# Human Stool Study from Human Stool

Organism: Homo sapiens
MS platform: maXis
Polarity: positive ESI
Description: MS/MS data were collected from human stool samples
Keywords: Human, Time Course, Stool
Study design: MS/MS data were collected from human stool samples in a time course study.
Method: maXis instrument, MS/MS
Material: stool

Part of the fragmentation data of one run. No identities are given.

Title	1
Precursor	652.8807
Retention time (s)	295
Peak,m/z,intensité %
1,133.089,100
2,136.078,28
3,139.083,27
4,177.114,45
5,199.100,30
6,229.158,25
7,252.125,27
8,261.134,40
9,287.156,41
10,303.146,33
11,305.160,69
12,349.190,82
13,350.199,35
14,375.203,27
15,393.221,43
16,437.243,42
17,481.265,41
18,525.300,27
//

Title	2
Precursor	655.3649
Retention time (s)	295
Peak,m/z,intensité %
1,111.045,4
2,133.087,9
3,177.114,4
4,215.139,4
5,229.158,4
6,261.138,4
7,305.158,3
8,349.186,4
9,393.215,5
10,437.240,7
11,481.276,4
12,521.258,3
13,525.304,4
14,652.354,11
15,652.856,14
16,653.355,7
17,653.857,3
18,655.362,100
//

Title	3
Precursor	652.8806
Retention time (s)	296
Peak,m/z,intensité %
1,111.046,38
2,133.088,99
3,137.061,47
4,155.077,27
5,177.116,56
6,228.139,29
7,243.126,35
8,261.136,60
9,305.163,62
10,331.185,31
11,349.189,38
12,371.178,31
13,375.205,29
14,393.217,66
15,437.242,100
16,463.263,47
17,481.273,54
18,525.295,72
//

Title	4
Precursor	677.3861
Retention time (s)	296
Peak,m/z,intensité %
1,120.083,33
2,131.079,31
3,133.088,100
4,155.076,61
5,159.102,30
6,177.116,73
7,201.129,32
8,239.161,31
9,305.163,43
10,326.129,39
11,349.185,32
12,350.140,36
13,393.215,52
14,437.240,34
15,449.211,44
16,481.267,42
17,674.360,78
18,675.373,39
//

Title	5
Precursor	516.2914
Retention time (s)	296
Peak,m/z,intensité %
1,120.081,28
2,133.091,19
3,136.079,14
4,144.083,19
5,165.100,12
6,173.132,11
7,177.117,9
8,231.105,9
9,243.170,12
10,248.141,9
11,302.085,9
12,347.134,11
13,383.149,10
14,391.193,10
15,513.783,11
16,514.274,26
17,514.776,20
18,516.292,100
//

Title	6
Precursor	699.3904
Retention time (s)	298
Peak,m/z,intensité %
1,133.087,17
2,136.082,8
3,155.075,9
4,173.085,10
5,177.114,14
6,243.117,7
7,349.191,9
8,393.214,10
9,425.135,9
10,437.237,10
11,482.284,10
12,609.116,8
13,633.356,9
14,674.876,8
15,696.378,23
16,696.873,13
17,697.376,19
18,699.392,100
//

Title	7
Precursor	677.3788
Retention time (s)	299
Peak,m/z,intensité %
1,133.088,6
2,134.091,4
3,137.063,5
4,155.074,3
5,173.083,4
6,177.116,4
7,261.134,3
8,287.153,3
9,305.163,5
10,349.193,4
11,419.233,3
12,437.241,7
13,481.272,8
14,525.308,4
15,674.370,13
16,674.870,11
17,675.371,14
18,677.377,100
//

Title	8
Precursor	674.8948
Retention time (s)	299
Peak,m/z,intensité %
1,111.050,20
2,131.071,23
3,133.090,100
4,137.064,42
5,177.115,46
6,208.119,27
7,243.127,31
8,261.133,44
9,287.150,32
10,305.159,42
11,331.177,23
12,349.191,52
13,393.210,65
14,437.243,68
15,438.244,21
16,477.239,23
17,481.269,51
18,525.298,60
//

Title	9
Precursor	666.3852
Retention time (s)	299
Peak,m/z,intensité %
1,111.047,31
2,113.061,23
3,133.088,100
4,173.085,27
5,177.116,29
6,199.098,31
7,229.156,22
8,261.133,44
9,303.141,27
10,305.165,21
11,331.181,24
12,349.188,41
13,375.205,25
14,393.215,96
15,437.241,60
16,481.269,59
17,526.297,23
18,591.311,25
//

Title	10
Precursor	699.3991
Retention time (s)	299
Peak,m/z,intensité %
1,113.060,8
2,131.072,9
3,133.090,17
4,137.066,6
5,155.075,6
6,175.103,10
7,177.117,11
8,185.131,9
9,195.126,8
10,219.126,6
11,349.192,11
12,357.189,9
13,551.308,7
14,696.387,15
15,696.525,6
16,696.886,12
17,697.387,10
18,699.391,100
//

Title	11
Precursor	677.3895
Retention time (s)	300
Peak,m/z,intensité %
1,111.047,37
2,113.065,34
3,133.089,100
4,137.063,28
5,155.073,22
6,177.116,100
7,243.129,27
8,261.135,23
9,287.154,22
10,305.161,34
11,331.182,24
12,393.221,31
13,437.245,28
14,481.275,26
15,525.293,27
16,674.373,52
17,674.872,54
18,675.368,49
//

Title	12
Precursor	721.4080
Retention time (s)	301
Peak,m/z,intensité %
1,111.045,6
2,133.088,18
3,136.078,11
4,177.116,12
5,199.097,6
6,217.109,6
7,241.147,6
8,263.147,7
9,305.157,14
10,393.216,11
11,437.246,9
12,481.269,8
13,525.291,10
14,613.350,6
15,718.392,18
16,718.901,15
17,719.394,14
18,721.402,100
//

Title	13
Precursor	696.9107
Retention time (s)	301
Peak,m/z,intensité %
1,99.046,18
2,111.049,21
3,113.062,20
4,133.089,100
5,155.074,19
6,177.116,42
7,199.099,27
8,217.107,31
9,261.137,28
10,287.155,26
11,305.164,31
12,331.181,21
13,349.190,38
14,393.215,39
15,437.248,48
16,481.272,43
17,507.306,20
18,525.300,27
//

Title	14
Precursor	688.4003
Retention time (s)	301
Peak,m/z,intensité %
1,95.053,22
2,133.088,100
3,151.099,20
4,177.117,24
5,199.101,36
6,217.106,52
7,243.125,26
8,261.140,55
9,305.164,43
10,306.167,20
11,331.181,31
12,349.191,59
13,393.215,31
14,419.231,23
15,437.242,59
16,438.254,21
17,481.272,54
18,525.299,48
//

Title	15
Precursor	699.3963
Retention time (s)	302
Peak,m/z,intensité %
1,133.089,6
2,155.071,3
3,177.115,6
4,178.119,4
5,217.112,2
6,221.143,3
7,261.133,5
8,305.166,4
9,349.195,3
10,393.214,3
11,437.246,4
12,481.268,4
13,525.300,3
14,696.383,14
15,696.886,8
16,697.388,10
17,697.882,2
18,699.393,100
//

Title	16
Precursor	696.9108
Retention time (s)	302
Peak,m/z,intensité %
1,111.047,22
2,133.090,100
3,137.066,32
4,144.079,29
5,155.073,28
6,177.116,54
7,199.099,38
8,217.110,22
9,243.127,34
10,261.137,36
11,283.178,22
12,305.166,37
13,349.191,54
14,393.220,44
15,437.246,51
16,481.272,68
17,482.277,36
18,569.327,29
//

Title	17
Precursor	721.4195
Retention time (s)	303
Peak,m/z,intensité %
1,133.089,100
2,155.083,23
3,177.060,18
4,177.116,63
5,195.131,20
6,217.110,33
7,221.140,21
8,229.055,16
9,263.146,38
10,283.185,17
11,349.190,16
12,438.253,22
13,474.382,18
14,481.276,21
15,547.294,18
16,718.400,42
17,718.897,55
18,719.400,33
//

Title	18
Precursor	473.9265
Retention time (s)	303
Peak,m/z,intensité %
1,120.082,27
2,132.087,31
3,133.090,27
4,161.067,32
5,187.098,32
6,217.106,25
7,229.054,100
8,230.062,30
9,275.042,59
10,277.101,46
11,345.191,28
12,346.185,61
13,346.217,28
14,349.192,31
15,393.213,36
16,437.242,43
17,471.279,29
18,471.918,43
//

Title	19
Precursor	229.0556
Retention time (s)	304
Peak,m/z,intensité %
1,115.058,4
2,127.059,8
3,128.066,30
4,129.073,16
5,131.054,13
6,139.058,17
7,145.069,6
8,155.064,15
9,157.069,100
10,158.072,14
11,167.053,3
12,168.062,9
13,173.065,6
14,184.057,10
15,185.064,24
16,186.067,6
17,195.061,4
18,229.055,17
//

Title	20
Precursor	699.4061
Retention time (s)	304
Peak,m/z,intensité %
1,95.053,17
2,111.053,17
3,133.090,100
4,137.065,15
5,155.074,23
6,175.103,15
7,177.115,19
8,195.128,13
9,199.101,14
10,229.055,19
11,261.139,18
12,331.183,21
13,371.065,14
14,437.243,17
15,481.275,18
16,525.303,17
17,696.390,31
18,696.891,30
//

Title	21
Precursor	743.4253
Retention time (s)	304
Peak,m/z,intensité %
1,120.087,9
2,133.091,14
3,155.074,9
4,157.090,6
5,177.118,23
6,228.053,7
7,239.158,6
8,327.224,8
9,393.228,6
10,437.237,10
11,481.270,8
12,525.295,8
13,729.389,7
14,740.414,6
15,740.898,11
16,741.396,9
17,741.897,9
18,743.422,100
//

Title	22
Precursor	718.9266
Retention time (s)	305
Peak,m/z,intensité %
1,133.090,100
2,166.092,31
3,177.118,70
4,217.108,38
5,229.057,40
6,243.128,32
7,261.137,37
8,263.144,52
9,305.165,55
10,331.180,34
11,349.192,36
12,393.219,73
13,394.224,33
14,437.245,34
15,463.270,35
16,481.271,44
17,525.306,32
18,569.332,30
//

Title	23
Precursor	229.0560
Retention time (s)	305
Peak,m/z,intensité %
1,115.058,7
2,127.059,10
3,128.067,44
4,129.073,17
5,131.053,17
6,139.058,21
7,145.068,11
8,155.064,12
9,157.070,100
10,158.073,18
11,167.054,6
12,168.062,8
13,173.065,8
14,184.056,15
15,185.065,34
16,186.068,6
17,195.061,4
18,229.056,22
//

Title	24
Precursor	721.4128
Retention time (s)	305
Peak,m/z,intensité %
1,111.046,5
2,131.078,4
3,133.091,12
4,144.085,3
5,177.118,6
6,261.139,4
7,305.166,3
8,349.191,3
9,393.218,4
10,437.244,4
11,481.274,8
12,482.279,4
13,569.325,3
14,718.403,12
15,718.900,9
16,719.393,8
17,719.903,3
18,721.411,100
//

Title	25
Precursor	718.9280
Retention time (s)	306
Peak,m/z,intensité %
1,133.090,100
2,155.076,24
3,177.116,45
4,195.126,19
5,199.105,23
6,217.109,34
7,261.141,28
8,263.142,32
9,287.154,26
10,305.164,46
11,349.194,20
12,393.216,20
13,419.236,18
14,437.246,22
15,438.250,23
16,481.269,34
17,525.305,37
18,569.324,28
//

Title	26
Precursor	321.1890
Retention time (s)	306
Peak,m/z,intensité %
1,108.085,48
2,109.089,12
3,122.102,9
4,126.094,10
5,133.072,11
6,134.100,13
7,136.079,87
8,137.082,11
9,148.080,28
10,150.095,100
11,151.101,13
12,166.090,12
13,168.106,59
14,169.107,17
15,178.091,51
16,196.101,24
17,233.168,9
18,275.181,10
//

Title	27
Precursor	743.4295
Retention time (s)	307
Peak,m/z,intensité %
1,111.046,3
2,131.076,3
3,133.091,12
4,177.117,5
5,305.164,3
6,349.200,4
7,393.222,4
8,394.222,3
9,437.254,5
10,481.275,3
11,482.281,3
12,525.306,5
13,569.334,3
14,740.421,17
15,740.921,9
16,741.418,9
17,741.900,3
18,743.425,100
//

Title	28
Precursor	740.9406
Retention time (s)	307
Peak,m/z,intensité %
1,113.066,16
2,131.074,19
3,133.090,100
4,155.076,32
5,177.117,89
6,221.142,19
7,261.138,29
8,305.168,18
9,349.192,32
10,375.215,18
11,393.220,41
12,419.241,18
13,437.248,21
14,481.277,36
15,525.296,30
16,526.308,24
17,569.324,23
18,570.324,17
//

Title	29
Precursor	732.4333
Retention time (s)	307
Peak,m/z,intensité %
1,89.064,27
2,133.091,70
3,137.066,27
4,155.073,24
5,177.114,61
6,229.160,28
7,261.143,32
8,305.166,34
9,306.169,24
10,349.197,49
11,393.222,26
12,419.243,25
13,437.249,61
14,481.277,100
15,482.278,29
16,525.305,25
17,569.332,39
18,613.367,24
//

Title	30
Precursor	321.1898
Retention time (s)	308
Peak,m/z,intensité %
1,106.069,23
2,108.086,56
3,120.083,16
4,126.093,34
5,134.064,16
6,136.080,81
7,138.092,17
8,150.095,100
9,151.100,24
10,168.108,69
11,171.036,16
12,178.091,66
13,214.093,16
14,230.122,21
15,233.174,19
16,258.121,31
17,261.167,15
18,306.114,15
//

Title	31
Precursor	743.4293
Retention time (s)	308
Peak,m/z,intensité %
1,111.051,6
2,133.090,20
3,137.064,5
4,155.073,5
5,177.117,13
6,261.139,6
7,305.164,7
8,331.186,5
9,349.197,4
10,437.251,8
11,481.274,8
12,525.304,9
13,526.303,6
14,569.324,5
15,740.416,10
16,740.922,12
17,741.418,11
18,743.426,100
//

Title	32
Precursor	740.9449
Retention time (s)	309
Peak,m/z,intensité %
1,111.049,23
2,113.063,22
3,133.091,100
4,137.067,20
5,155.075,29
6,175.103,20
7,177.117,54
8,199.104,22
9,305.173,39
10,349.195,28
11,393.218,33
12,437.250,29
13,463.269,21
14,481.276,39
15,482.288,18
16,525.302,35
17,526.306,22
18,569.335,33
//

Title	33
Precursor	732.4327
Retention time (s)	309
Peak,m/z,intensité %
1,133.090,100
2,166.095,20
3,177.117,21
4,195.131,14
5,244.135,24
6,261.136,16
7,261.164,23
8,287.158,23
9,305.164,16
10,331.184,23
11,349.192,27
12,393.220,33
13,437.247,35
14,481.275,17
15,525.303,19
16,569.339,20
17,613.359,15
18,635.349,14
//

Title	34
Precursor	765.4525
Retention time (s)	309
Peak,m/z,intensité %
1,125.071,4
2,131.075,4
3,133.090,15
4,155.077,6
5,177.117,10
6,199.097,4
7,261.137,4
8,305.165,6
9,349.197,8
10,393.221,6
11,437.245,7
12,481.270,6
13,482.293,4
14,525.306,7
15,762.434,16
16,762.931,10
17,763.433,8
18,765.441,100
//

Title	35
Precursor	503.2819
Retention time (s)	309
Peak,m/z,intensité %
1,133.090,29
2,137.066,25
3,155.075,21
4,171.122,21
5,207.060,28
6,217.107,27
7,229.165,32
8,239.160,23
9,303.128,22
10,305.167,30
11,321.133,29
12,345.152,37
13,349.192,35
14,377.167,21
15,393.219,34
16,437.249,100
17,469.178,21
18,481.276,45
//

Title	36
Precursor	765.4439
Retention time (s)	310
Peak,m/z,intensité %
1,111.045,4
2,113.062,4
3,133.090,20
4,155.074,4
5,177.118,10
6,261.139,5
7,305.167,8
8,349.195,7
9,393.218,7
10,437.248,4
11,463.274,4
12,481.281,7
13,525.296,5
14,569.330,6
15,762.433,20
16,762.932,12
17,763.432,9
18,765.440,100
//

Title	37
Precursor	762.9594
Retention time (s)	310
Peak,m/z,intensité %
1,95.054,20
2,133.090,100
3,134.095,20
4,155.075,24
5,177.118,40
6,217.111,15
7,261.139,17
8,305.171,19
9,331.191,16
10,349.190,27
11,393.222,24
12,419.239,26
13,437.246,35
14,438.259,13
15,481.270,29
16,525.305,25
17,569.334,19
18,570.322,15
//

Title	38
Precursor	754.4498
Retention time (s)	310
Peak,m/z,intensité %
1,133.091,100
2,144.084,29
3,155.077,32
4,167.097,23
5,177.119,31
6,261.143,38
7,287.161,21
8,305.167,20
9,349.197,33
10,350.191,28
11,393.223,52
12,437.246,54
13,438.252,22
14,449.257,21
15,481.275,65
16,526.307,21
17,569.331,28
18,613.350,26
//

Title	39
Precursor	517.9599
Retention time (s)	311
Peak,m/z,intensité %
1,133.089,63
2,144.082,39
3,170.118,28
4,177.124,29
5,193.066,28
6,205.025,34
7,210.122,29
8,233.077,65
9,261.133,33
10,277.102,35
11,305.164,39
12,349.194,40
13,393.221,37
14,437.252,100
15,481.272,59
16,516.282,52
17,516.309,31
18,517.954,58
//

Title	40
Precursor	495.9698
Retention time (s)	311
Peak,m/z,intensité %
1,95.052,10
2,102.070,14
3,111.046,10
4,113.064,13
5,120.087,11
6,125.065,10
7,128.075,12
8,129.055,12
9,133.091,30
10,155.073,18
11,177.117,14
12,239.154,10
13,357.243,10
14,437.251,12
15,474.379,25
16,475.374,100
17,476.378,42
18,477.376,12
//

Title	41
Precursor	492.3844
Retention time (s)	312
Peak,m/z,intensité %
1,121.075,2
2,128.076,10
3,132.090,2
4,133.092,6
5,166.100,2
6,177.120,3
7,178.123,3
8,179.097,2
9,243.125,2
10,255.223,3
11,259.218,3
12,283.249,2
13,299.246,5
14,317.260,3
15,445.231,3
16,474.373,100
17,475.377,38
18,476.379,4
//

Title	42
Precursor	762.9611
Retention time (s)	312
Peak,m/z,intensité %
1,133.091,100
2,137.065,13
3,155.075,25
4,175.102,22
5,177.117,46
6,199.103,16
7,221.142,14
8,287.158,15
9,349.195,28
10,375.222,16
11,393.222,19
12,419.241,14
13,437.249,22
14,481.276,23
15,482.276,16
16,525.306,31
17,526.300,15
18,569.336,32
//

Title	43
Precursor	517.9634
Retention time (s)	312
Peak,m/z,intensité %
1,133.091,100
2,137.064,39
3,233.075,29
4,261.139,45
5,262.141,41
6,303.136,35
7,305.165,40
8,349.199,29
9,393.226,87
10,409.194,37
11,437.254,73
12,438.251,31
13,479.249,29
14,481.278,66
15,482.278,61
16,515.946,31
17,516.288,36
18,517.965,63
//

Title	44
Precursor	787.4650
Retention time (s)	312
Peak,m/z,intensité %
1,133.091,15
2,155.075,3
3,175.099,4
4,177.119,8
5,195.137,3
6,221.147,3
7,261.139,4
8,349.196,4
9,393.222,6
10,437.253,4
11,481.282,4
12,508.307,3
13,525.306,4
14,569.336,3
15,784.442,8
16,784.955,8
17,785.448,5
18,787.460,100
//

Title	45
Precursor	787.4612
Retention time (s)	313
Peak,m/z,intensité %
1,131.076,3
2,133.091,17
3,166.096,3
4,177.119,9
5,221.146,3
6,287.157,6
7,393.220,4
8,437.249,9
9,481.280,6
10,525.305,6
11,526.312,3
12,569.332,3
13,570.344,3
14,784.452,8
15,784.950,9
16,785.455,5
17,785.954,4
18,787.459,100
//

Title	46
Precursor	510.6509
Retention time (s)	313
Peak,m/z,intensité %
1,89.062,17
2,91.052,22
3,127.082,23
4,131.078,17
5,133.091,100
6,139.076,16
7,155.077,25
8,157.094,14
9,175.101,14
10,177.118,22
11,179.126,14
12,277.101,13
13,287.157,19
14,350.202,13
15,357.207,14
16,393.226,16
17,412.340,16
18,437.248,27
//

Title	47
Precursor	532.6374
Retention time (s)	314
Peak,m/z,intensité %
1,133.090,36
2,137.068,29
3,144.084,22
4,217.114,22
5,261.141,27
6,262.150,29
7,277.098,28
8,305.164,65
9,349.193,30
10,393.224,37
11,407.256,25
12,437.245,98
13,438.249,34
14,481.279,65
15,525.308,74
16,530.632,41
17,530.975,38
18,532.636,100
//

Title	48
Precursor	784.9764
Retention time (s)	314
Peak,m/z,intensité %
1,111.046,33
2,117.095,25
3,131.076,39
4,133.091,87
5,137.065,44
6,155.075,37
7,177.119,83
8,243.133,29
9,283.189,27
10,305.168,41
11,349.193,42
12,393.220,100
13,437.254,32
14,459.289,32
15,481.280,52
16,525.307,53
17,569.335,58
18,613.364,28
//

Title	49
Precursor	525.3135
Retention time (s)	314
Peak,m/z,intensité %
1,95.055,25
2,120.087,37
3,133.090,100
4,137.065,23
5,155.076,28
6,159.096,32
7,175.099,23
8,177.119,55
9,182.090,32
10,229.161,27
11,282.131,34
12,287.155,24
13,305.163,24
14,349.195,25
15,393.224,28
16,437.251,65
17,481.282,34
18,525.310,34
//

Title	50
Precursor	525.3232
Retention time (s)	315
Peak,m/z,intensité %
1,111.050,29
2,113.066,14
3,120.083,26
4,133.092,100
5,137.064,33
6,155.075,16
7,177.119,40
8,221.140,12
9,229.162,15
10,233.081,11
11,249.047,13
12,287.163,14
13,305.172,14
14,393.229,17
15,425.182,13
16,437.257,20
17,467.254,16
18,481.273,21
//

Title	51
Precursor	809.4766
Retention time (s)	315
Peak,m/z,intensité %
1,133.091,15
2,175.105,4
3,177.119,5
4,217.112,4
5,349.197,5
6,375.220,5
7,393.223,4
8,437.248,8
9,481.278,6
10,507.288,5
11,525.305,10
12,526.307,4
13,569.336,4
14,765.471,4
15,806.466,11
16,806.967,7
17,807.460,9
18,809.472,100
//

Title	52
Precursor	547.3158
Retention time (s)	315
Peak,m/z,intensité %
1,133.093,49
2,134.095,29
3,137.064,32
4,144.081,32
5,189.048,33
6,277.107,48
7,287.163,27
8,305.169,44
9,321.133,27
10,349.192,47
11,393.221,75
12,437.247,45
13,481.283,100
14,482.289,31
15,525.309,35
16,545.304,67
17,545.642,54
18,547.312,68
//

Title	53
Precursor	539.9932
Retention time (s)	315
Peak,m/z,intensité %
1,111.049,24
2,133.092,100
3,155.072,42
4,181.093,24
5,195.129,30
6,249.091,25
7,261.138,30
8,305.168,36
9,349.196,43
10,375.213,28
11,393.221,45
12,437.251,50
13,481.275,24
14,482.282,38
15,511.286,29
16,525.309,45
17,534.286,23
18,537.354,24
//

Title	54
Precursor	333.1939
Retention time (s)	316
Peak,m/z,intensité %
1,120.087,13
2,213.111,17
3,217.144,19
4,227.127,31
5,228.133,25
6,241.143,17
7,242.149,24
8,243.159,61
9,245.138,89
10,246.142,14
11,255.155,16
12,257.175,100
13,258.177,15
14,260.161,31
15,287.147,19
16,301.164,27
17,302.174,60
18,333.192,14
//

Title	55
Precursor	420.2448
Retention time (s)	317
Peak,m/z,intensité %
1,126.098,5
2,130.072,4
3,235.131,7
4,249.146,3
5,294.147,12
6,295.155,100
7,296.158,19
8,297.157,2
9,420.244,5
//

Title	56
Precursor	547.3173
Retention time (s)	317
Peak,m/z,intensité %
1,131.073,45
2,133.092,73
3,177.120,42
4,189.050,42
5,217.113,39
6,261.142,58
7,277.110,31
8,321.128,28
9,349.199,42
10,393.225,42
11,437.254,80
12,438.253,48
13,470.252,28
14,481.280,97
15,482.283,29
16,525.305,100
17,545.308,66
18,547.311,37
//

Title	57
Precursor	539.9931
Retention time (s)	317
Peak,m/z,intensité %
1,113.062,25
2,120.083,25
3,133.091,100
4,137.066,49
5,153.056,24
6,155.076,47
7,177.120,51
8,181.093,41
9,187.032,23
10,195.130,23
11,239.163,28
12,243.128,23
13,251.091,24
14,393.222,23
15,437.254,24
16,463.282,28
17,481.278,47
18,525.313,25
//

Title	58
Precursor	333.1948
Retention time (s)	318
Peak,m/z,intensité %
1,146.066,10
2,162.097,18
3,213.110,21
4,227.128,16
5,228.134,20
6,229.140,14
7,243.158,65
8,245.139,73
9,246.139,11
10,257.175,100
11,258.180,19
12,260.161,28
13,286.143,15
14,287.149,15
15,301.167,31
16,302.174,36
17,303.180,14
18,333.193,11
//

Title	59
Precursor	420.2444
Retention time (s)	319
Peak,m/z,intensité %
1,120.086,3
2,126.099,3
3,127.103,4
4,130.072,10
5,136.083,3
6,164.078,5
7,222.128,5
8,235.133,7
9,236.137,6
10,249.149,3
11,284.157,4
12,285.102,5
13,294.148,37
14,295.156,100
15,296.159,18
16,319.206,3
17,348.143,3
18,420.246,5
//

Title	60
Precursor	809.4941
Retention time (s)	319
Peak,m/z,intensité %
1,94.070,16
2,131.076,23
3,133.092,100
4,177.119,78
5,200.104,24
6,205.119,22
7,243.133,20
8,244.147,22
9,283.186,18
10,284.151,27
11,481.284,27
12,525.317,33
13,527.304,16
14,569.332,20
15,613.361,20
16,806.461,30
17,807.375,17
18,807.462,31
//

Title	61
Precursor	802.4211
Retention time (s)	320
Peak,m/z,intensité %
1,159.098,11
2,228.143,20
3,229.131,17
4,246.152,34
5,256.154,35
6,274.131,23
7,283.150,13
8,284.151,62
9,301.177,12
10,315.155,17
11,412.215,45
12,413.218,30
13,415.213,10
14,512.270,12
15,529.298,100
16,530.299,52
17,531.302,17
18,802.419,12
//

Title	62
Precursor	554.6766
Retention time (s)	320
Peak,m/z,intensité %
1,91.053,26
2,109.033,15
3,120.088,27
4,124.087,16
5,131.078,15
6,133.092,100
7,137.069,24
8,155.079,16
9,167.099,18
10,239.158,18
11,262.156,15
12,325.158,19
13,393.225,17
14,410.228,14
15,437.249,31
16,458.393,17
17,481.278,18
18,482.281,16
//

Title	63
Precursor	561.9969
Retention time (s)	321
Peak,m/z,intensité %
1,120.086,75
2,133.092,100
3,137.068,32
4,155.077,39
5,177.117,37
6,199.191,32
7,205.105,43
8,213.169,58
9,305.167,43
10,349.195,41
11,352.178,41
12,393.226,74
13,435.234,32
14,437.248,75
15,438.257,34
16,481.278,67
17,525.308,79
18,559.993,32
//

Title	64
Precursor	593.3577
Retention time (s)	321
Peak,m/z,intensité %
1,285.170,3
2,343.179,73
3,344.187,100
4,345.189,23
5,346.191,3
6,468.266,20
7,469.273,16
8,470.277,5
9,591.338,3
10,593.356,36
//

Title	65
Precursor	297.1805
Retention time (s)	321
Peak,m/z,intensité %
1,110.065,22
2,124.079,15
3,125.087,11
4,126.097,14
5,136.081,33
6,164.077,34
7,180.108,15
8,211.131,48
9,212.138,24
10,224.141,12
11,225.147,26
12,265.144,11
13,269.138,28
14,270.145,24
15,271.151,23
16,283.153,19
17,285.170,100
18,286.174,17
//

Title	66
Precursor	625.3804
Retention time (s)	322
Peak,m/z,intensité %
1,180.107,7
2,301.167,12
3,329.162,8
4,343.177,20
5,344.184,42
6,345.188,12
7,373.186,19
8,466.248,36
9,467.253,14
10,468.265,100
11,469.270,38
12,470.276,10
13,499.289,10
14,591.340,9
15,593.353,54
16,594.355,34
17,595.357,8
18,622.053,14
//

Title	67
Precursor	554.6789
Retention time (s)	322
Peak,m/z,intensité %
1,91.054,31
2,95.055,26
3,113.063,70
4,120.084,24
5,133.091,100
6,139.091,25
7,155.079,29
8,159.108,23
9,162.104,24
10,177.060,29
11,177.116,46
12,179.125,24
13,195.131,24
14,229.161,27
15,246.138,26
16,437.250,24
17,441.237,24
18,481.274,24
//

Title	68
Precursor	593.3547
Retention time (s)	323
Peak,m/z,intensité %
1,343.177,72
2,344.185,100
3,345.188,21
4,346.190,3
5,467.254,2
6,468.264,16
7,469.270,14
8,470.276,7
9,591.336,4
10,593.353,34
//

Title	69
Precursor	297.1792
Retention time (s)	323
Peak,m/z,intensité %
1,96.086,15
2,110.065,22
3,124.080,29
4,125.089,11
5,126.095,16
6,136.080,26
7,164.076,32
8,165.077,13
9,197.110,12
10,211.129,47
11,212.137,22
12,225.146,25
13,269.136,24
14,270.143,18
15,271.150,22
16,283.152,22
17,285.169,100
18,286.172,16
//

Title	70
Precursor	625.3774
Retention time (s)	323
Peak,m/z,intensité %
1,301.163,10
2,302.164,8
3,329.160,9
4,343.175,15
5,344.183,40
6,345.189,9
7,373.186,8
8,394.242,6
9,466.244,30
10,467.255,13
11,468.263,100
12,469.267,52
13,470.273,8
14,591.335,12
15,593.348,73
16,594.353,27
17,622.049,18
18,623.058,9
//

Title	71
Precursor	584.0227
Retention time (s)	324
Peak,m/z,intensité %
1,120.085,20
2,131.077,17
3,133.090,100
4,136.080,17
5,137.066,17
6,144.084,16
7,153.062,17
8,159.098,17
9,177.117,38
10,199.104,17
11,343.174,17
12,349.194,26
13,393.216,17
14,441.194,16
15,481.271,24
16,525.300,24
17,569.336,26
18,581.381,23
//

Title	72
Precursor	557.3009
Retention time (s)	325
Peak,m/z,intensité %
1,130.091,35
2,133.067,33
3,133.088,32
4,136.080,14
5,200.134,18
6,217.159,29
7,263.112,41
8,265.131,15
9,280.143,25
10,291.108,16
11,340.157,20
12,358.173,23
13,364.196,27
14,424.223,23
15,487.264,18
16,497.283,53
17,555.316,15
18,557.301,100
//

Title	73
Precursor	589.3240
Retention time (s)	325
Peak,m/z,intensité %
1,285.167,2
2,343.176,100
3,344.182,62
4,345.185,3
5,466.246,7
6,467.252,6
7,468.262,14
8,469.269,6
9,470.275,3
//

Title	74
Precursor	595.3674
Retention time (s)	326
Peak,m/z,intensité %
1,126.095,3
2,166.091,6
3,180.107,3
4,303.178,2
5,343.174,12
6,344.181,30
7,345.191,65
8,346.193,15
9,468.261,4
10,469.267,4
11,470.278,100
12,471.281,25
13,472.282,4
14,593.348,5
15,595.366,48
//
